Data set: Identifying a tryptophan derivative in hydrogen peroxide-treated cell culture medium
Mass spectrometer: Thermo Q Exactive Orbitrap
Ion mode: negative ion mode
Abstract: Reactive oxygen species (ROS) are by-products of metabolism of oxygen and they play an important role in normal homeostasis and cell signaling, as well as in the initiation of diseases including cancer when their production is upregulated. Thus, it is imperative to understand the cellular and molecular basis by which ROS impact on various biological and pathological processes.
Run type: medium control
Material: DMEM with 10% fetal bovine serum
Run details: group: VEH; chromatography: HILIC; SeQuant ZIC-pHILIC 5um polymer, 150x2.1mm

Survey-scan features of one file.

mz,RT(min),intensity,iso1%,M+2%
159.905,10.14,2.4e4,-,-
290.088,10.14,2.4e4,-,-
132.953,10.16,1.5e5,-,-
364.890,10.16,1.3e5,20,44
270.798,10.16,4.4e4,-,-
119.946,10.16,4.0e4,-,-
212.839,10.16,2.3e4,-,-
287.912,10.18,2.0e5,12,37
134.894,10.18,1.9e5,-,-
212.928,10.18,1.6e5,-,-
150.886,10.18,1.1e5,-,-
152.883,10.18,9.7e4,-,-
268.801,10.18,7.5e4,-,-
234.921,10.18,5.8e4,-,-
335.903,10.18,5.8e4,-,-
290.906,10.18,4.9e4,-,-
266.804,10.18,4.7e4,-,-
315.905,10.18,4.6e4,-,-
175.072,10.18,4.3e4,-,-
363.023,10.18,4.2e4,-,-
414.876,10.18,3.4e4,-,-
262.784,10.18,3.3e4,-,-
396.865,10.18,3.1e4,-,-
316.902,10.18,2.7e4,-,-
80.024,10.18,2.3e4,-,-
311.912,10.20,1.7e5,-,-
159.067,10.20,1.1e5,-,-
191.067,10.20,9.0e4,-,-
390.886,10.20,8.5e4,29,49
257.925,10.20,8.4e4,-,-
245.043,10.20,8.2e4,-,-
233.924,10.20,7.7e4,-,-
344.076,10.20,7.0e4,-,-
406.903,10.20,6.7e4,20,-
284.049,10.20,6.3e4,-,-
293.137,10.20,5.8e4,-,-
189.078,10.20,5.7e4,-,-
106.060,10.20,5.3e4,-,-
259.921,10.20,5.3e4,-,-
204.825,10.20,5.2e4,-,-
154.880,10.20,4.1e4,-,-
334.913,10.20,3.9e4,-,-
202.828,10.20,3.6e4,-,-
161.046,10.20,3.6e4,-,-
440.873,10.20,3.5e4,-,-
134.883,10.20,3.3e4,-,-
160.062,10.20,3.0e4,-,-
346.073,10.20,3.0e4,-,-
389.890,10.20,2.3e4,-,-
278.929,10.20,2.2e4,-,-
412.073,10.20,2.2e4,-,-
206.822,10.20,2.2e4,-,-
264.781,10.20,2.1e4,-,-
96.921,10.23,1.9e5,-,-
275.935,10.23,4.8e4,-,-
136.877,10.23,3.6e4,-,-
380.906,10.23,3.3e4,-,-
686.102,10.23,2.5e4,-,-
110.933,10.23,2.2e4,-,-
248.054,10.25,6.9e4,-,-
108.936,10.25,6.9e4,-,-
138.875,10.25,3.3e4,-,-
196.064,10.25,2.9e4,-,-
157.036,10.25,2.3e4,-,-
440.038,10.25,2.1e4,-,-
96.986,10.27,1.8e5,-,-
96.952,10.27,1.3e5,-,-
108.901,10.27,6.7e4,-,-
331.555,10.27,5.7e4,-,-
96.951,10.30,1.9e5,-,-
148.863,10.30,7.0e4,-,-
260.918,10.30,3.3e4,-,-
247.040,10.30,2.8e4,-,-
96.959,10.30,2.5e4,-,-
132.945,10.30,2.1e4,-,-
276.932,10.32,2.0e5,-,-
200.931,10.32,4.6e4,-,-
110.898,10.32,4.2e4,-,-
665.124,10.32,4.2e4,-,-
211.083,10.32,3.4e4,-,-
277.931,10.32,3.2e4,-,-
434.893,10.32,2.8e4,-,-
92.910,10.32,2.4e4,-,-
348.888,10.32,2.4e4,-,-
202.928,10.32,2.3e4,-,-
356.916,10.32,2.2e4,-,-
379.909,10.32,2.2e4,-,-
98.984,10.35,7.3e4,-,-
234.931,10.35,7.1e4,-,-
251.945,10.35,5.0e4,-,-
200.951,10.35,2.2e4,-,-
199.953,10.37,3.0e4,-,-
254.939,10.39,8.4e4,-,-
197.957,10.39,7.6e4,-,-
253.942,10.39,3.3e4,-,-
236.928,10.39,3.0e4,-,-
145.051,10.42,2.1e5,-,-
157.051,10.42,1.1e5,-,-
186.078,10.42,9.4e4,-,-
118.040,10.42,8.3e4,-,-
